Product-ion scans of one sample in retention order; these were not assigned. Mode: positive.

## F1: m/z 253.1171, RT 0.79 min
253.118 100
200.092 14
139.051 13
177.060 12
217.146 12
235.025 10
211.091 9

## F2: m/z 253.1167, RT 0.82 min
253.119 100
201.068 16
151.011 13
139.051 12
177.068 12
235.077 12
236.110 10
217.093 6

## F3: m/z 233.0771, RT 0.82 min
233.078 100
209.021 20
229.130 18
126.089 14
151.029 14
189.120 14
82.964 12

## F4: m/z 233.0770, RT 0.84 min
233.076 100
132.036 23
173.084 23
174.031 23
149.084 22
180.993 22
189.122 22
187.093 21
155.056 17
195.137 17
214.968 17
216.934 16
112.086 12
216.175 11

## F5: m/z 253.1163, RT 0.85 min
253.117 100
139.052 20
177.065 16
172.030 14
217.102 13
214.046 13
133.100 10
206.936 10
105.055 9
195.084 9
217.122 9
236.110 8
237.222 7

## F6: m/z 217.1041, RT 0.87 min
217.103 100
196.051 12
129.055 12
111.079 10
207.053 9
197.148 9
199.164 9
200.103 9
167.095 8
174.102 8
113.067 6
144.103 5

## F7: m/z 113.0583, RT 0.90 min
113.060 100
112.849 20
113.026 12

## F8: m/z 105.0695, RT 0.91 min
105.071 100
103.056 13

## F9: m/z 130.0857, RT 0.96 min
130.084 100
113.058 31
86.048 27
83.093 23
103.058 23
84.043 17

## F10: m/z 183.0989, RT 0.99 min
183.100 100
165.117 25
97.995 25
151.048 23
123.046 22
139.012 22
159.980 21
93.073 19
125.060 18
131.977 18
119.052 18
157.142 18
97.969 17
121.103 16

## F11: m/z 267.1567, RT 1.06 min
267.156 100
209.078 26
250.071 25
183.094 23
207.096 22
249.023 19
141.095 18
253.855 18
232.060 18
185.083 17
265.189 17
231.127 16
233.154 15
264.006 15

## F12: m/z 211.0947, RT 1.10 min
149.062 100
211.093 51
150.061 47
105.032 31
193.159 29
129.976 27
170.118 27
194.021 24
153.084 23
195.054 18
103.094 15

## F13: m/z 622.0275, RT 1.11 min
622.029 100
455.987 19
435.157 18
208.961 17
389.173 16
413.989 15
620.183 14
227.926 14
164.922 13
225.931 12
233.078 12
195.060 12
344.990 12
245.947 11

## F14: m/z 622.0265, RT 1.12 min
622.031 100
436.928 23
564.016 19
239.032 16
245.930 15
476.001 15
246.920 14
312.932 14
465.989 14
277.128 13
333.948 12
336.955 12
457.972 12
254.926 12

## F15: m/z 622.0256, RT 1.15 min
622.029 100
558.009 33
205.972 26
287.049 23
227.923 19
329.955 18
478.989 18
331.947 18
393.965 17
428.873 17
477.988 17
588.771 17
351.979 16
282.964 15

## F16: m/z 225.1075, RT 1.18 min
225.108 100
205.050 26
127.151 25
105.033 16
207.134 16
141.957 15
173.132 14

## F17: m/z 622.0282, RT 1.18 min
622.025 100
206.971 16
477.983 14
228.913 14
350.957 13
248.924 12
506.021 12
331.944 11
393.116 11
269.945 11
353.951 11
493.206 11
540.009 11
170.969 10

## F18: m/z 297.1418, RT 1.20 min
297.142 100
113.100 17
208.144 16
130.087 15
279.157 15
252.163 15
239.127 14
139.042 13
141.036 11
141.088 11
288.965 11
251.181 11
212.961 7
233.038 4

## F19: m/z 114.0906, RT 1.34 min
114.091 100
96.086 11

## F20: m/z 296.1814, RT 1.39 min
183.099 100
197.012 15
136.076 13
184.102 13
114.093 12
184.069 12
178.090 10
165.096 10
139.047 10
233.033 10
277.109 10
207.131 8
182.048 8
183.070 8

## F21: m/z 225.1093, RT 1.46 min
225.110 100
207.137 50
183.102 29
109.100 27
167.098 25
208.141 22
190.132 20
206.965 15

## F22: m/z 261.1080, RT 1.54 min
261.108 100
245.086 39
159.125 33
199.023 30
144.079 29
244.119 26
113.065 25
143.101 25
99.045 25
243.126 25
225.142 22
132.104 21
157.027 21
127.075 20

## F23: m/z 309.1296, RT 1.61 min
309.130 100
207.062 13
283.021 11
285.051 11
224.124 10

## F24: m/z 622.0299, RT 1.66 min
622.028 100
290.925 19
540.015 17
254.920 15
261.119 13
274.939 13
333.369 13
337.201 12
329.951 12
426.111 12
243.950 11
289.931 11
226.950 11
248.914 11

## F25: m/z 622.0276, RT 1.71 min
622.029 100
245.910 23
205.989 22
544.147 21
383.100 19
469.039 19
397.011 18
470.083 18
337.102 17
423.157 15
362.932 15
365.216 15
455.992 15
203.985 14

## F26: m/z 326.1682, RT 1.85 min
326.170 100
168.093 23
110.071 23
121.072 23
263.137 19
165.095 16
213.092 15
267.112 15
225.106 15
264.165 14
153.064 13
269.147 13
194.071 12
226.078 12

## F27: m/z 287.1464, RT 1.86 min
113.061 100
143.084 29
270.141 26
84.074 24
251.008 23
184.104 21
225.109 21
235.159 19
230.093 19
285.159 19
218.978 18
258.029 18
162.032 17
226.096 17

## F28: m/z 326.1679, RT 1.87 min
326.171 100
95.068 35
172.103 34
99.044 28
169.044 27
137.093 25
165.103 24
264.162 24
308.145 24
174.991 23
305.028 22
216.064 21
281.107 21
279.174 20

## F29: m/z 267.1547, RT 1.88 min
267.154 100
139.046 30
207.091 29
175.028 28
211.061 26
249.146 18

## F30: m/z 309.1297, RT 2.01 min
309.131 100
293.075 10
162.103 9
176.042 8
110.980 8
100.048 7
303.042 7
226.096 7
216.097 7
166.054 6
263.143 6
210.068 5
274.087 5
293.167 5

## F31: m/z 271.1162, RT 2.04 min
271.115 100
226.098 28
169.063 21
119.971 20
228.115 20
254.147 20
167.067 17
249.052 17
168.080 14
260.068 14
127.079 14
209.069 14
183.068 13
212.073 11

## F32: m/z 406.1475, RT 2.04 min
303.086 100
104.067 26
304.059 23
267.044 22
163.038 21
304.093 21
286.084 21
245.080 20
105.069 19
139.035 19
151.037 19
228.098 19
193.048 18
159.025 17

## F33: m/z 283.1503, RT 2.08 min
283.152 100
201.128 21
106.076 17
139.038 17
265.121 17
265.146 17
195.143 16
123.046 15
225.106 15
281.142 15
166.088 15
191.103 15
249.141 14
173.095 13

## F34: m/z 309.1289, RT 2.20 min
309.131 100
254.135 13
176.063 13
238.159 10
257.054 10
280.977 9
283.041 9
102.054 9
151.075 8
296.001 7
151.109 6
254.195 6
139.037 5

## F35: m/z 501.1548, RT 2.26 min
501.158 100
283.151 9
185.080 7
495.911 7
498.162 7
320.160 7
374.923 7
489.510 7
301.042 7
303.143 7
381.137 7
472.114 6
185.051 6
210.085 6

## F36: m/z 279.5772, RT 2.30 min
268.070 100
185.083 79
263.094 32
261.060 28
215.065 27
229.037 27
259.062 25
277.078 23
114.064 23
258.167 23
110.976 21
192.156 21
149.099 21
153.052 21

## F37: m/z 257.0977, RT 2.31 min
257.100 100
137.057 20
165.093 16
202.084 14
126.091 12
226.105 11
151.110 10
229.984 10
130.051 9
241.158 9
133.063 8
163.075 8
217.986 8
193.087 8

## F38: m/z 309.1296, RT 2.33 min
309.133 100
250.081 21
275.084 18
96.053 18
307.131 17
211.075 17
237.096 16
255.079 16
197.126 15
282.964 15
188.097 14
267.116 14
291.039 14
129.062 14

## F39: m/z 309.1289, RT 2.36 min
309.131 100
245.124 15
107.088 14
129.026 14
157.124 14
231.121 13
140.054 11
307.124 11
270.931 11
237.149 10
246.119 10
263.027 9
86.096 8
291.146 8

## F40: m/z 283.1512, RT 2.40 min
283.149 100
267.106 34
265.118 29
125.100 25
191.094 23
195.034 23
187.020 21
143.084 21
261.009 20
83.085 19
263.237 19
281.113 19
167.072 18
265.095 18

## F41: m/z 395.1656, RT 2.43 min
209.077 100
219.090 29
217.063 26
139.051 25
167.105 23
219.022 23
220.078 22
328.076 22
240.086 21
187.096 19
216.090 19
280.113 19
374.148 19
376.154 19

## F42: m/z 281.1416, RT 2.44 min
281.144 100
265.137 23
158.041 21
259.022 21
139.047 19
223.090 17
245.140 15
261.054 15
160.116 14
161.004 14
248.129 14
263.156 14
113.058 13
180.073 13

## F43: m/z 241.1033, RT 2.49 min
241.106 100
207.138 45
153.086 32
98.975 29
225.149 29
223.171 28
124.086 28
109.062 27
187.069 27
161.138 26
195.135 25
123.077 22
195.054 21
217.020 21

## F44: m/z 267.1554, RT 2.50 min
267.155 100
257.096 27
163.045 25
254.112 20
121.064 19
173.137 19
187.096 19
213.176 19
173.095 18
250.201 18
188.187 17
157.117 16
249.112 15
185.116 14

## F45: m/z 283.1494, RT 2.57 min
283.150 100
161.083 16
181.127 15
99.046 13
248.107 13
121.103 12
166.093 12
265.244 12
281.151 12
261.048 12
187.110 11
249.100 11
264.123 11
124.036 10

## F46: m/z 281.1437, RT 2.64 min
281.141 100
107.963 26
167.990 24
87.097 21
189.079 21
247.252 21
125.149 20
263.144 20
113.065 20
218.958 19
139.052 18
114.052 17
149.058 16
223.094 16

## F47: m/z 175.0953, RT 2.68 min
175.094 100
157.086 56
95.089 21
97.063 21
131.103 19
113.060 19
139.073 16
143.053 16
113.094 14
141.088 13
158.082 11

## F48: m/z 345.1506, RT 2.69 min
345.152 100
242.174 16
316.122 16
313.116 15
228.182 14
329.097 14
254.062 13
232.052 12
141.003 12
175.081 12
213.162 12
176.066 11
181.047 11
343.188 11

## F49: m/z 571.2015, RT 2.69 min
181.049 100
343.102 30
182.054 27
344.105 23
325.164 16
336.083 16
291.075 13
392.104 12
257.141 12
319.122 12
367.125 11
205.081 11
255.139 11
396.115 11

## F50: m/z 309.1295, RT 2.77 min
309.130 100
293.151 16
252.142 14
233.127 14
299.075 12
236.080 11
135.072 10
251.143 10
268.978 10
103.095 9
136.076 9
181.117 9
175.068 8
207.175 8

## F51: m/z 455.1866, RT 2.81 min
239.089 100
240.095 20
241.095 13
247.127 12
113.061 11
227.090 11
171.099 11
326.150 11
86.096 10
169.055 10
257.093 10
271.030 10
295.176 10
253.095 10

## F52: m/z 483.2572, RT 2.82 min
267.159 100
241.107 61
341.129 38
268.160 37
265.101 34
242.072 27
242.118 26
239.093 25
249.188 23
245.130 22
239.042 21
267.120 20
323.115 20
146.104 19

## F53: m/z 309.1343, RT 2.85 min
309.133 100
307.153 21
167.031 20
181.053 18
247.158 18
86.098 18
247.027 17
287.066 16
199.108 16
275.176 16
205.261 14
220.047 13
275.058 13
292.156 13

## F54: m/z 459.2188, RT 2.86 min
241.105 100
170.082 24
195.040 23
181.048 20
177.108 15
339.226 15
186.124 14
165.094 13
293.178 13
154.096 13
271.085 13
242.104 12
161.063 11
163.071 11

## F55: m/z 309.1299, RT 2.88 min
309.132 100
307.152 30
181.046 18
293.175 14
286.066 14
266.966 12
193.159 12
143.111 11
127.106 11
207.040 10
173.098 10
199.094 10
256.005 10
231.131 9

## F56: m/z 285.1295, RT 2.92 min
285.131 100
181.044 33
121.101 27
202.109 25
181.125 24
113.074 24
250.188 23
223.067 20
267.159 20
113.062 19
268.149 19
181.087 18
268.118 16
113.067 15

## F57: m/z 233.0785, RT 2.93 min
217.107 100
233.078 56
173.081 25
215.100 25
217.046 25
218.107 21
201.080 20
199.097 19
187.031 18
101.062 17
169.014 17
129.017 15
161.078 15

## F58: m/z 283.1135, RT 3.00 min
265.134 100
227.131 59
245.141 52
267.119 51
159.087 39
163.076 37
183.105 37
107.069 35
193.096 34
195.143 34
147.085 33
195.107 31
209.042 31
267.165 31

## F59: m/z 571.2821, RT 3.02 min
309.145 100
310.144 16
285.130 11
245.135 10
181.045 9
183.065 8
307.114 8
205.081 7
424.226 6
163.069 6
242.118 6
314.061 6
309.087 6
173.129 6

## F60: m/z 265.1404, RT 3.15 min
265.141 100
209.118 12
103.072 8
167.108 8
161.097 7
249.147 7
189.129 7
169.099 7
243.133 7
125.059 6
154.057 6
205.090 6
247.092 6
159.105 6

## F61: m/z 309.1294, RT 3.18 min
309.133 100
291.134 33
307.155 22
181.047 20
172.054 17
290.134 13
169.112 10
301.063 10
230.154 9
123.119 9
177.124 9
269.112 9
182.045 8
199.108 8

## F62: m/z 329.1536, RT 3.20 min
329.155 100
311.124 22
211.074 20
292.161 11
233.111 9
197.051 9
198.103 8
230.056 7
253.090 7
125.058 7
265.085 7
149.057 7
180.102 7
212.075 7

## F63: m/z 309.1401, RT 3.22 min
309.141 100
291.134 87
292.137 13
121.040 9
273.123 8
209.119 6
307.129 5
162.106 5
247.233 5
126.053 4
209.177 4
218.118 4
290.908 4
125.094 4

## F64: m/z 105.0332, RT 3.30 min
105.034 100
105.063 18

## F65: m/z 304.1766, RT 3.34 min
113.063 100
289.304 38
184.136 33
188.084 33
131.070 31
199.038 31
137.060 30
173.092 28
166.067 26
261.905 24
115.077 23
114.062 22
125.090 21
163.078 21

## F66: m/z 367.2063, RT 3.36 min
367.206 100
251.124 56
365.193 34
293.132 27
93.069 20
222.143 17
161.098 16
337.709 16
188.103 16
365.232 16
113.082 15
221.161 15
252.131 15
291.071 15

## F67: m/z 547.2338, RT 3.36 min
547.237 100
335.185 23
337.099 20
261.109 19
387.172 18
218.063 17
540.089 17
322.142 16
446.151 16
525.266 16
532.204 16
535.909 16
281.171 16
163.109 15

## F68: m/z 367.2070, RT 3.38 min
367.209 100
251.125 32
365.197 20
349.199 18
202.072 16
309.162 15
265.140 14
224.100 13
133.084 12
305.192 12
177.110 11
239.149 11
312.130 11
103.073 10

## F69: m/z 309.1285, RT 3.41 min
309.129 100
156.012 45
156.077 43
99.043 20
245.104 18
252.167 17
291.135 17
92.053 16
155.071 16
154.059 16
187.145 15
222.036 15
236.029 15
218.020 14

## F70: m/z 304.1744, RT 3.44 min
113.060 100
132.034 20
185.978 20
218.054 20
113.001 20
185.127 18
227.130 16
231.118 16
302.225 16
109.052 15
252.066 15
241.127 14
251.204 14
257.198 14

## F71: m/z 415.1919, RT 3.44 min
415.193 100
380.093 21
118.089 20
121.108 20
197.123 18
273.096 18
274.127 18
396.257 18
121.059 17
281.128 16
372.187 16
169.089 15
275.133 15
151.075 15

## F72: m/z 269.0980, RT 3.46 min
269.099 100
227.208 15
235.098 15
248.107 14
261.734 14
210.088 13
167.070 13
195.124 13
161.136 12
165.091 11
183.103 11
217.120 11
151.036 10
267.158 10

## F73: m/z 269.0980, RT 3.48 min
269.097 100
174.097 19
139.049 16
109.027 15
183.097 14
207.205 14
267.138 14
226.108 13
211.128 13
251.175 13
245.108 11
143.096 11
259.082 7

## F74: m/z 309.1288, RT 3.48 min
309.131 100
307.150 21
265.147 20
156.018 19
281.137 18
127.074 16
123.080 15
264.120 15
149.098 15
213.100 15
218.021 14
173.076 14
181.122 14
123.117 12

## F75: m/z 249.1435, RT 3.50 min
249.143 100
242.080 27
232.133 22
233.105 20
173.100 19
164.064 17
201.057 17
93.067 17
191.100 16
230.008 15
231.109 13
113.875 4
144.831 4

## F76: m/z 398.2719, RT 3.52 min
398.276 100
133.087 48
147.102 42
103.075 35
175.076 30
396.178 27
245.189 25
237.112 25
192.134 24
197.006 24
226.123 24
252.101 23
227.127 22
191.127 20

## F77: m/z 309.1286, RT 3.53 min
309.130 100
125.091 18
173.098 18
235.095 16
277.102 16
307.252 16
162.026 14
292.200 14
141.093 13
195.099 13
251.080 12
307.189 12
181.111 11
291.115 11

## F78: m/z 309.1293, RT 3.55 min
309.128 100
245.054 14
195.143 13
275.194 12
247.086 11
307.146 11
121.104 11
125.078 11
286.077 11
131.972 10
227.160 10
111.045 9
181.076 9
191.152 9

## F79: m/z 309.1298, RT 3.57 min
309.131 100
288.109 26
270.102 23
233.157 21
183.124 16
286.073 15
265.092 14
185.132 13
116.014 12
167.070 12
211.091 12
125.127 12
138.097 12
149.100 12

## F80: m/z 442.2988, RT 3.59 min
442.300 100
425.272 18
233.080 17
103.075 14
147.103 11
129.092 8
102.969 7
173.117 7
177.066 7
155.086 7
252.195 7
309.203 6
84.958 6
195.101 6

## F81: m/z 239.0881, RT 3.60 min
199.066 100
193.137 79
99.045 76
203.095 74
191.108 71
95.083 62
191.061 62
175.110 59
145.097 56
163.073 56
216.964 41

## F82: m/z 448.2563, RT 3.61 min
317.114 100
85.061 97
86.100 97
243.120 89
124.084 86
250.141 86
337.182 86
153.091 83
343.173 83
343.210 83
239.069 80
302.097 77
391.175 77
438.207 77

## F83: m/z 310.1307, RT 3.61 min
137.095 100
160.114 87
293.210 73
213.130 67
273.178 65
292.152 65
216.152 62
121.059 58
210.151 58
275.197 56
288.799 56
155.109 54
161.093 54
165.127 54

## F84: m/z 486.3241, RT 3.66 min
486.327 100
469.296 12
135.086 9
389.170 8
129.092 7
85.065 7
227.091 7
412.160 7
209.117 6
173.120 6
185.113 6
430.187 6
261.111 6
483.314 6

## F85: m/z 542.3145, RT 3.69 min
542.314 100
173.081 26
525.274 21
133.088 20
217.104 17
329.139 16
147.095 16
188.106 16
507.994 16
523.297 16
295.142 15
540.276 15
103.077 15
262.140 15

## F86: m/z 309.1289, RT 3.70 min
309.130 100
162.026 34
290.211 32
147.103 31
185.132 22
263.118 22
165.112 20
240.087 18
251.172 18
103.065 17
245.105 17
181.136 17
144.008 16
165.094 16

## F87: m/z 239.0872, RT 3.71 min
239.089 100
229.028 51
135.084 35
163.101 30
125.100 28
163.076 28
222.921 28
139.117 27
147.078 27
153.089 27
113.099 23
215.021 21

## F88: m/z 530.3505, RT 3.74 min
530.355 100
499.186 39
513.327 34
103.078 32
385.122 32
133.086 29
211.097 26
299.100 26
173.110 23
472.124 22
169.091 21
527.250 19
493.308 19
317.097 18

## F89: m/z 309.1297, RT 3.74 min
309.131 100
307.154 46
107.085 31
193.170 29
189.123 28
125.098 27
293.216 27
207.135 26
165.125 25
226.120 24
270.096 24
99.043 23
205.119 23
205.158 23

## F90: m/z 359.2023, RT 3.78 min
359.204 100
189.112 13
271.046 10
325.259 10
340.224 9
153.089 8
131.047 7
228.161 7
249.056 7
119.050 7
147.044 7
241.189 7
323.187 7
343.217 7

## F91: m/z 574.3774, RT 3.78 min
574.378 100
99.045 23
228.110 22
139.070 20
103.077 19
137.056 19
291.119 19
447.322 19
331.056 18
278.098 17
504.329 17
147.076 17
358.137 17
363.183 16

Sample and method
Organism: Homo sapiens
Instrument: maXis
Clinical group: healthy
Time: Week 3
Method: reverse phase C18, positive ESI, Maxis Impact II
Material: skin swab, armpit
Title: Lululemon clothes study
